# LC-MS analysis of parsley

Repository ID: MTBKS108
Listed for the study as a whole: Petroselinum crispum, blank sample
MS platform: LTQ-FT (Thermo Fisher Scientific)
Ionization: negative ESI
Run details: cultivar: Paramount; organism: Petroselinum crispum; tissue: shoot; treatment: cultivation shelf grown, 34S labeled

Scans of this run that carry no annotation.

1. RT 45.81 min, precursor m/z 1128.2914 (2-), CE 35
563.2431:100.0

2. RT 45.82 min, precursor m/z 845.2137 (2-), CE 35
506.9360:13.5
507.6282:16.6
563.3412:23.0
569.2076:7.1
664.1620:6.9
667.4033:11.7
668.5860:25.5
669.4883:62.9
683.3945:21.2
764.5352:7.1
783.3974:7.4
826.5571:98.1
827.5524:100.0
1126.9685:20.4

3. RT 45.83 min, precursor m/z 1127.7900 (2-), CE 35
563.2102:100.0

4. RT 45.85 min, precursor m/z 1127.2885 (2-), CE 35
563.1875:100.0
812.9169:8.1
964.9310:6.8

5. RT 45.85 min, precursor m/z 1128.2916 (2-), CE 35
563.2307:100.0

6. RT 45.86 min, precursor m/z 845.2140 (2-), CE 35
506.6299:7.2
507.5845:19.9
563.2801:13.4
665.6072:4.2
666.6390:6.5
668.2720:24.1
669.6140:58.2
683.3190:13.1
785.3983:6.6
800.2198:6.9
826.4842:52.4
827.4883:100.0
1126.9486:5.5

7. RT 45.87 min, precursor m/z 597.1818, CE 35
192.9577:34.2
211.0110:31.0
227.0950:100.0
235.0310:20.0
337.1493:28.2
407.3078:21.1
565.3339:10.6
579.2079:15.9

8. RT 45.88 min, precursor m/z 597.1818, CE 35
193.0107:31.8
211.0436:23.9
227.0877:100.0
235.0396:18.0
337.1728:29.1
407.2932:17.3
537.1804:4.9
565.3831:14.9
579.3528:20.9

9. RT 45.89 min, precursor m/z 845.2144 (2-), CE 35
345.2954:5.3
507.5688:16.9
563.2717:10.9
667.5602:6.8
668.5889:11.5
669.5327:48.7
683.3571:12.8
701.1844:5.0
800.2808:11.0
801.4110:6.0
809.4808:7.1
826.5029:39.8
827.6078:100.0
1126.7402:5.8

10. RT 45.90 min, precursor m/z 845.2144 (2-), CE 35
563.2794:100.0
827.6213:5.1
1126.8815:77.1

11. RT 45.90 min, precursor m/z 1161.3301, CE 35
597.4193:30.7
650.6954:18.9
764.3101:41.0
793.1470:82.4
798.1622:16.4
807.6117:31.2
809.5406:50.9
984.6571:34.2
1072.6968:74.5
1134.2261:98.9
1141.9667:38.9
1143.5763:100.0

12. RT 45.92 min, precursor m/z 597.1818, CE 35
193.0949:30.6
211.0475:31.3
227.0819:100.0
235.0502:14.9
337.1941:22.8
355.1271:5.5
407.3005:16.2
537.1814:4.3
553.3736:5.7
565.2336:13.9
579.2220:15.8

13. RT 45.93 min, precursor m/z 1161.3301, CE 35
491.3782:44.1
594.1754:23.1
597.6245:47.9
611.4434:93.1
652.5417:15.3
675.8631:34.3
709.4256:62.8
890.2327:39.4
984.5446:24.2
992.3315:43.1
1053.8372:20.7
1117.3425:66.9
1125.7708:100.0
1142.6066:75.3

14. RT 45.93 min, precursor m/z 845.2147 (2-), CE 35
507.4617:5.6
563.3066:100.0
669.5648:17.3
683.2547:9.7
801.2831:7.2
827.4574:27.4
828.5110:4.7
1126.9490:78.3

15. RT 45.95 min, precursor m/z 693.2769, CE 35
335.1018:12.9
415.3541:12.7
417.2640:13.5
446.0992:12.2
504.3039:19.4
517.5280:24.9
536.2893:100.0
537.3887:41.1
605.4213:13.7
619.1170:9.9
631.9129:11.1
646.8952:45.4
661.5794:45.9
675.4126:82.6

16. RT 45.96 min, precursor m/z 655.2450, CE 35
385.1775:30.2
457.2921:47.5
474.4838:50.0
479.4629:100.0
480.4479:40.6
481.3315:35.2
491.2607:34.7
511.4500:94.7
553.2944:74.0
579.1596:20.0
593.4869:43.6
611.5385:92.1
623.4445:20.4
637.4061:99.2

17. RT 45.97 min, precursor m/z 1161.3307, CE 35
461.2364:16.0
465.6904:44.8
567.6855:34.8
596.0842:13.4
636.5829:96.4
684.6912:34.6
837.4191:15.5
890.2802:41.2
891.4878:14.5
921.3496:38.9
933.1619:16.4
1075.5146:81.2
1116.2002:100.0
1117.1025:91.7

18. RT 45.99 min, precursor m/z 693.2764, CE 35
335.2419:4.7
336.2678:5.0
504.2123:10.7
536.2379:100.0
647.1346:4.0
661.3167:11.4
675.3636:6.2

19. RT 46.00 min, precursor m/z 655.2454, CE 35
322.9927:20.9
461.4886:28.0
462.3569:18.6
467.3340:24.7
479.0944:42.8
491.4758:28.6
493.0919:31.4
511.3698:59.6
521.1450:43.1
553.3281:100.0
609.0189:39.1
611.4313:61.3
636.6875:19.9
637.4634:31.8

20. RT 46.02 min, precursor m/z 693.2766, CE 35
335.2612:4.5
336.1923:4.3
504.3202:10.4
536.2318:100.0
647.1939:7.4
661.3768:10.8
675.3700:4.4

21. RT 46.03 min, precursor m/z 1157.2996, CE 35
613.3146:18.8
863.6643:100.0
1085.7764:38.7
1135.4709:39.8
1139.2006:61.5

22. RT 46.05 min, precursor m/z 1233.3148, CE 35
537.2449:28.9
1071.6034:100.0
1118.6676:87.9
1159.2488:35.0
1170.8672:95.4
1188.7571:28.2
1200.4949:35.0
1213.2186:29.8
1214.1857:66.9

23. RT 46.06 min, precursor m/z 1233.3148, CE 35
464.1864:31.9
616.1414:36.5
688.7526:12.4
921.5437:35.1
1114.3644:21.9
1189.4672:100.0
1206.5896:13.6
1213.5710:66.3
1216.3212:19.8

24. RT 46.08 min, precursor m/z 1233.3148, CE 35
409.8129:78.3
633.1820:39.3
763.3115:62.4
938.9326:32.3
1083.7311:76.8
1110.7058:38.0
1118.9727:27.2
1142.7947:35.0
1158.7582:12.7
1213.0653:100.0

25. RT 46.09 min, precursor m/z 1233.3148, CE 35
472.2424:28.3
971.6915:14.2
1088.2592:93.4
1155.9490:28.9
1189.8484:100.0
1213.9292:55.1

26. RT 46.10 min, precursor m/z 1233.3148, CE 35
522.4007:16.8
613.5433:31.4
629.1119:28.7
694.2658:12.0
825.7078:44.8
855.5461:12.5
922.7650:15.8
1058.5264:31.5
1086.2999:24.1
1094.4072:100.0
1147.0000:49.9
1190.1462:28.6
1191.7821:24.2
1216.1984:13.7

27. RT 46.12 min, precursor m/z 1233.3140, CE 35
539.2441:21.6
599.6440:21.6
669.3423:45.6
740.4583:41.0
756.4668:48.7
871.5050:100.0
1039.8622:57.3
1213.1639:73.8

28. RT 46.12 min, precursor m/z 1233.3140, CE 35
502.2152:57.4
563.2799:85.3
639.2975:53.2
640.3815:50.9
779.6783:45.6
819.9106:33.0
912.1261:87.5
924.6912:40.6
963.7825:100.0
1189.5203:89.8
1197.5586:32.5
1202.5673:44.3
1214.5730:74.3
1215.2903:36.7

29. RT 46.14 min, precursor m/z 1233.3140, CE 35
609.3107:36.4
640.5565:38.6
682.6040:18.1
847.6182:52.2
890.4796:25.7
935.2164:46.4
999.5383:18.2
1055.6689:20.6
1129.6011:21.7
1169.3796:20.0
1173.1416:33.3
1190.5753:100.0
1215.1814:66.8
1216.5964:25.2

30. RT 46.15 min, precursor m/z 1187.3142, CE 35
593.5065:21.1
723.4006:5.5
877.6975:8.3
907.4208:67.5
925.1676:5.0
977.0046:11.0
989.2717:100.0
1010.6221:14.7
1099.3856:5.3
1125.7449:12.5

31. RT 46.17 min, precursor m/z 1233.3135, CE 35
671.5248:24.6
754.2182:30.1
812.8553:27.0
886.5654:100.0
912.4261:49.9
943.1489:17.0
1059.4686:30.7
1111.6323:54.7
1144.6937:43.2
1148.4802:15.0
1164.4929:18.8
1190.7009:82.1
1216.4062:69.0
1217.5598:60.4

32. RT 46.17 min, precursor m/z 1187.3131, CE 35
593.2571:45.9
615.3594:14.3
627.5541:19.2
893.3306:13.0
935.0355:29.4
1124.3854:32.3
1125.4629:77.5
1143.4528:100.0
1166.9648:46.6

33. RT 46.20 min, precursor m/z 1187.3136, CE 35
589.2706:78.3
593.2367:100.0
795.0377:13.9
893.6705:42.9
917.5754:37.2
965.0161:71.9
1125.3987:19.2
1143.5865:42.2
1169.6145:15.3

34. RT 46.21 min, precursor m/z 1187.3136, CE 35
593.2224:100.0
594.0974:4.3

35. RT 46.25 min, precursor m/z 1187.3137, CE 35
563.0944:12.3
581.9375:22.2
593.1401:100.0
644.4514:17.1
726.3705:12.1
738.1140:35.0
748.5911:27.7
867.3658:53.3
960.3767:13.8
994.0121:55.5
1028.7161:39.9
1144.2427:16.0
1169.6965:92.8
1170.4441:43.1

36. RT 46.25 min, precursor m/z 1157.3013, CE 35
365.1607:5.7
563.6617:67.0
593.3546:100.0
733.4185:23.5
769.7344:8.2
819.2296:37.1
1041.2969:7.5
1099.6255:11.2
1113.6307:25.0
1121.4382:52.8
1139.3667:17.5
1141.6538:41.2

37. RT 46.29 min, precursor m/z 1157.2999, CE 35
476.3069:26.3
531.1558:17.3
563.4863:77.6
567.9581:79.9
593.2454:30.7
687.3964:18.7
731.4735:25.6
737.3423:36.0
849.0439:75.6
1051.5220:60.6
1113.6937:100.0
1126.8472:80.3

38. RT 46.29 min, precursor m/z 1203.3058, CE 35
563.4030:24.0
593.6028:44.8
722.2107:11.7
789.7047:20.1
864.5731:60.7
1026.3846:22.1
1041.6418:10.7
1064.2378:33.2
1155.3313:49.2
1159.8022:53.0
1166.6741:100.0
1182.3523:24.2
1185.2542:81.6

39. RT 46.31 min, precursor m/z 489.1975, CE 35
156.9889:11.9
172.9781:11.0
174.9397:36.1
191.2356:9.1
214.8982:7.7
371.2767:25.3
387.1660:6.0
427.2250:9.3
429.2624:62.3
443.2982:100.0
445.5466:7.9
453.2435:5.6
471.3324:94.8
479.3645:8.2

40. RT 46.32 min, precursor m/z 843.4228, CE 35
343.3142:4.7
505.5113:27.3
665.5541:26.7
667.4912:46.4
781.4088:7.0
807.6146:7.9
813.6179:8.0
825.0065:29.8
825.6285:100.0

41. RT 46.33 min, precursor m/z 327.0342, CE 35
245.0803:100.0

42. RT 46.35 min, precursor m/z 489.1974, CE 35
156.9186:5.9
173.1264:10.4
175.0077:13.3
371.3541:5.2
427.0927:10.2
429.1797:44.8
443.3189:74.7
453.2575:8.1
471.3047:100.0

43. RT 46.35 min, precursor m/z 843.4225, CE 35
343.3383:4.4
505.5231:17.0
664.6517:5.2
665.5672:17.5
667.3864:31.6
681.5469:4.1
763.2617:5.6
781.4894:5.9
783.4337:4.2
799.2313:4.2
807.4267:5.3
813.4377:6.7
825.4320:100.0

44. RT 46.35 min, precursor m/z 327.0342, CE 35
245.1382:100.0

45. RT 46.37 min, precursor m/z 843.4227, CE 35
343.3629:5.9
505.4663:18.8
664.5587:4.4
665.4998:19.2
666.9440:5.3
667.6045:28.0
781.5584:6.0
783.6952:4.1
807.4818:11.5
813.5623:7.8
824.4948:12.6
825.5090:100.0

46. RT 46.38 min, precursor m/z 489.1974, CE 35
157.0320:7.4
173.0603:9.5
175.0220:19.1
191.0673:4.1
193.0004:7.8
284.0188:6.4
285.1714:10.0
371.3245:6.3
427.1375:10.8
429.3147:37.7
443.2648:100.0
445.2555:4.5
471.3068:64.2

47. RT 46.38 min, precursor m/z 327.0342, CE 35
245.1147:100.0

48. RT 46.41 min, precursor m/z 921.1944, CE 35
325.1003:29.8
326.2030:17.0
327.0382:24.3
563.1747:21.1
564.3240:17.6
593.3812:10.5
594.3860:20.7
743.5482:15.2
744.5499:100.0
745.4858:30.0
876.4777:31.9
877.5823:25.4
902.4835:17.8
903.4219:11.8

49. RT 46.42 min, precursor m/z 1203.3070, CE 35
595.6873:26.0
791.7094:73.4
843.7386:100.0
860.0612:74.2
1079.7665:43.9
1184.4359:55.1
1185.5074:32.7

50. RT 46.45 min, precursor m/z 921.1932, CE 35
325.2214:15.4
326.1503:16.2
327.1351:33.7
563.2325:7.0
564.2639:9.0
593.4347:17.1
594.3788:6.4
743.3860:20.1
744.5104:100.0
745.5468:16.2
747.1486:6.4
876.4802:28.9
877.1768:14.6
902.3517:8.4

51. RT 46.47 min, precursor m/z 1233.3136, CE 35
611.5084:14.8
681.1172:16.6
740.6033:38.1
918.6542:47.5
931.4125:100.0
932.5680:87.7
933.1965:23.9
1213.3083:49.0
1215.2174:22.0
1216.3091:70.0

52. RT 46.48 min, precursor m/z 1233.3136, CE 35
594.0802:60.5
640.2572:65.0
658.3832:35.8
700.5082:20.2
714.3181:59.7
769.9639:62.4
933.4346:31.0
934.5376:16.0
1042.5873:37.2
1102.5748:94.5
1113.1682:100.0
1204.6956:20.4

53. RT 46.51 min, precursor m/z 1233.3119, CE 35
632.1677:46.7
637.4597:17.7
698.3523:32.9
711.3484:16.3
770.3143:100.0
933.5649:17.4
947.4812:26.9
1010.5277:34.7
1179.0659:30.0
1215.7903:19.3

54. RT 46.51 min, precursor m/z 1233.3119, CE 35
639.3827:59.8
745.2752:10.9
914.4512:59.9
944.0005:100.0
1013.4796:8.3
1031.3701:55.4
1046.5613:25.7
1189.4435:11.8
1214.5269:19.0

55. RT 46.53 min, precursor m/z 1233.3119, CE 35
503.1620:25.8
513.4720:56.0
552.0553:39.5
659.2754:84.1
705.4785:100.0
734.5410:37.9
1072.7291:32.1
1083.1704:61.2
1213.2998:98.6
1216.9368:37.7

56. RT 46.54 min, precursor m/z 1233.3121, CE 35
697.3303:50.1
800.2778:20.0
811.2299:100.0
889.4960:23.2
931.2979:30.6
933.3353:66.8
983.4625:45.2
1040.5039:21.1
1055.3060:84.8
1102.5411:50.1
1149.7273:28.3
1159.8220:21.5
1171.4768:22.3
1214.6228:46.2

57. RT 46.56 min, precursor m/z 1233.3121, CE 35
403.0451:13.0
429.1106:74.3
578.2078:16.2
640.1452:43.6
770.3302:100.0
775.2844:62.4
803.6288:18.4
934.0040:23.8
959.9232:89.9
1072.0177:12.0
1190.5396:90.4
1203.5479:43.6
1215.9344:12.0

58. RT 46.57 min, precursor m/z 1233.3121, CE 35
643.0950:42.7
695.3322:16.7
895.7969:17.7
941.0187:9.7
1210.3685:100.0

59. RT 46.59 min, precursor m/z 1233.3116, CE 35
470.8033:15.1
658.8784:60.8
807.5271:98.2
853.3491:100.0
934.4464:37.6
1148.6919:48.2
1184.1057:44.8
1203.1176:48.9
1203.7262:41.0
1216.3215:31.4

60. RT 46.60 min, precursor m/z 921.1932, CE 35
325.1875:26.9
326.2449:14.3
327.1921:35.9
593.2648:21.0
594.4031:23.6
595.3982:10.5
621.2722:5.3
639.4929:13.1
743.4753:22.1
744.4669:100.0
745.4238:20.2
877.3286:8.5
902.1784:7.5
903.2517:7.2

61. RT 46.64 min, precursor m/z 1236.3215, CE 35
445.8110:14.0
540.0694:5.9
587.5009:14.4
641.6787:26.8
642.3354:100.0
708.5266:7.7
984.3632:15.6
1071.2531:5.3
1119.5256:25.3
1191.5156:6.2
1203.6128:23.2
1206.6289:7.0
1208.6906:8.2
1218.4579:9.2

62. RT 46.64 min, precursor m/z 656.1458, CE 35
593.2297:100.0

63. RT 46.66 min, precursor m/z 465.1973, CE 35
311.0894:12.4
419.1825:100.0

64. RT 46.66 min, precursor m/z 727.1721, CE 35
295.1888:26.4
389.3022:30.7
411.3788:29.3
434.1955:39.3
493.2518:12.7
549.2423:17.9
594.6398:11.8
645.5485:23.6
666.4741:16.3
689.8798:11.4
690.6435:25.4
691.4091:13.7
708.4953:28.0
709.3107:100.0

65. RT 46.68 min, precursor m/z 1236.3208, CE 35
342.2113:10.7
422.2699:11.1
614.3660:18.5
641.7130:100.0
642.3926:87.6
644.2174:9.4
701.2421:30.6
819.5517:22.9
868.2823:19.4
1059.6697:36.9
1173.4485:11.2
1191.7515:63.5
1217.7012:9.4

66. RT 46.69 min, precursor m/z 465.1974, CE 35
311.0524:12.3
419.1119:100.0

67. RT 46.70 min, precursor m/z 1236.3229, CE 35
584.3218:31.0
593.2266:17.8
642.3066:100.0
669.7203:11.7
860.5026:12.0
875.3932:21.3
926.0858:13.6
957.6802:15.2
1071.9149:18.5
1101.7584:12.3
1167.5767:13.5
1190.3304:18.3
1191.6467:45.8
1205.7930:24.5

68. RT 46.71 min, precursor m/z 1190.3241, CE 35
506.1173:60.7
594.5796:53.5
611.3861:39.9
666.7736:86.3
728.8759:19.4
768.6271:14.3
919.1095:69.4
1001.7037:83.0
1027.4629:57.9
1074.3492:38.5
1099.3088:76.0
1101.8699:100.0

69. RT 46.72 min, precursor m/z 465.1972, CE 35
310.9883:14.3
419.1673:100.0

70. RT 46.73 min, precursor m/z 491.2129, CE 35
157.0368:31.8
161.0492:30.0
174.9830:18.5
285.0077:31.4
286.1762:64.6
287.2522:15.5
315.1777:20.3
337.2193:15.9
373.2856:26.0
411.2859:20.8
429.2154:23.3
431.3035:100.0
472.2494:19.0
473.3160:81.4

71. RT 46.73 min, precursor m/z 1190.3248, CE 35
355.1110:38.1
489.3357:53.7
617.3790:35.8
638.5634:34.7
646.1841:100.0
810.5751:43.8
824.6594:55.0
919.4885:38.7
987.5251:47.0
1009.6395:66.1
1141.3448:50.5
1145.6552:60.3
1146.3920:52.4
1172.0448:84.1

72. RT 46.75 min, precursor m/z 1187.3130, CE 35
593.2106:100.0
1157.7273:4.8

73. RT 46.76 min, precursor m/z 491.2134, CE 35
161.0141:19.5
175.0657:21.8
285.1281:51.6
286.1451:49.0
287.0699:32.2
315.3600:17.3
337.2092:22.8
373.3969:25.8
429.3886:33.2
431.2261:75.4
444.6978:13.3
445.4739:14.7
472.4027:15.8
473.3237:100.0

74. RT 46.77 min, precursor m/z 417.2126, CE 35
371.3122:100.0
373.1998:10.8

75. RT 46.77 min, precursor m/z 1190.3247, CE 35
479.3926:61.5
543.2833:75.6
715.6462:65.2
761.1792:79.7
810.4458:100.0
917.3925:53.5
951.7279:45.1
1028.3809:56.2
1079.4365:33.3
1101.1414:64.6
1141.3097:45.3
1145.6262:70.9
1154.0337:77.3
1171.6816:54.0

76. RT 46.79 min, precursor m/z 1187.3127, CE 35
461.3542:13.1
593.3390:100.0
600.5604:17.1
646.2039:22.5
684.3064:52.1
713.4221:27.3
892.2845:7.3
935.3689:11.4
1026.4382:21.0
1094.0601:5.5
1100.6685:33.9
1128.7385:14.3
1153.6135:33.9
1169.8842:6.7

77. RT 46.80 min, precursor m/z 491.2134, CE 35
156.9756:15.7
161.0077:10.6
174.9454:26.0
285.0678:83.7
286.0806:100.0
287.1726:43.6
315.3321:17.8
373.1226:10.2
429.3398:17.5
431.2948:38.4
445.1399:13.2
455.4179:20.8
472.2842:29.0
473.3195:96.6

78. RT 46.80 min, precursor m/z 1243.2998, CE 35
456.2608:12.2
497.5973:17.5
517.0887:13.7
545.5058:22.3
590.2188:40.2
646.1582:67.1
647.1143:100.0
648.2497:69.0
649.3883:16.4
880.4161:13.2
1066.9832:22.7
1080.4510:12.4
1099.2769:21.7
1224.4978:19.3

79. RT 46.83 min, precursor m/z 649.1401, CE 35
605.2481:100.0

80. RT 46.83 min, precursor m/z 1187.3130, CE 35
397.0413:100.0
623.3816:39.9
710.3236:38.7
719.4965:32.6
827.4222:56.5
882.2144:31.6
887.9536:38.5
993.6421:20.8
1058.2063:20.8
1065.5331:20.9
1112.3689:27.8
1125.6375:21.9
1169.3207:58.9
1170.7401:24.7

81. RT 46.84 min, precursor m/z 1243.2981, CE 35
440.0939:23.2
515.3605:12.3
544.1193:60.4
610.0133:15.4
615.9062:30.0
618.0737:29.4
646.1194:70.1
646.9830:100.0
648.1427:76.3
737.5635:20.7
783.0888:13.5
931.3997:17.6
1165.4932:10.6
1211.6824:17.9

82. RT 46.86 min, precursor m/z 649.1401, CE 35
605.2296:100.0

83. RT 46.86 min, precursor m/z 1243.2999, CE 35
525.4160:63.6
619.5649:46.0
645.1487:100.0
646.4086:18.7
647.0334:23.9
648.1801:25.1
649.1039:77.0
931.3613:28.7

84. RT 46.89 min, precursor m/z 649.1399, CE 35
605.2009:100.0

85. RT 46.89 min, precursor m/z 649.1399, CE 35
605.2225:12.7
606.3043:100.0

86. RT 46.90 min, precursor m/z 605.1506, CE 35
269.1323:4.1
545.2240:100.0
563.2442:37.7

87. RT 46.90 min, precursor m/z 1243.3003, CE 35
561.4166:37.2
563.3582:35.1
605.2161:91.4
649.0999:94.3
650.1271:27.1
747.1133:63.3
755.2235:56.5
764.4860:25.3
931.5604:27.6
932.5208:100.0
939.1843:36.2
1181.3011:74.5
1199.3203:91.4
1222.0514:37.0

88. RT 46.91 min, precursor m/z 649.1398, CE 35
605.3668:21.1
606.3118:100.0

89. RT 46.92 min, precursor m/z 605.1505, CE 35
545.2313:100.0
563.2412:39.2

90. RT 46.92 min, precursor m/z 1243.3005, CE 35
413.1609:62.4
545.3978:31.2
593.2689:81.2
617.2722:40.3
648.2200:100.0
648.9662:38.8
650.4769:24.3
651.4504:39.0
931.7211:46.2
1032.1940:64.2
1067.6841:44.2
1158.1299:32.6
1199.4338:65.8
1225.5465:31.6

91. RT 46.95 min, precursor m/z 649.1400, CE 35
605.2547:24.9
606.1943:100.0
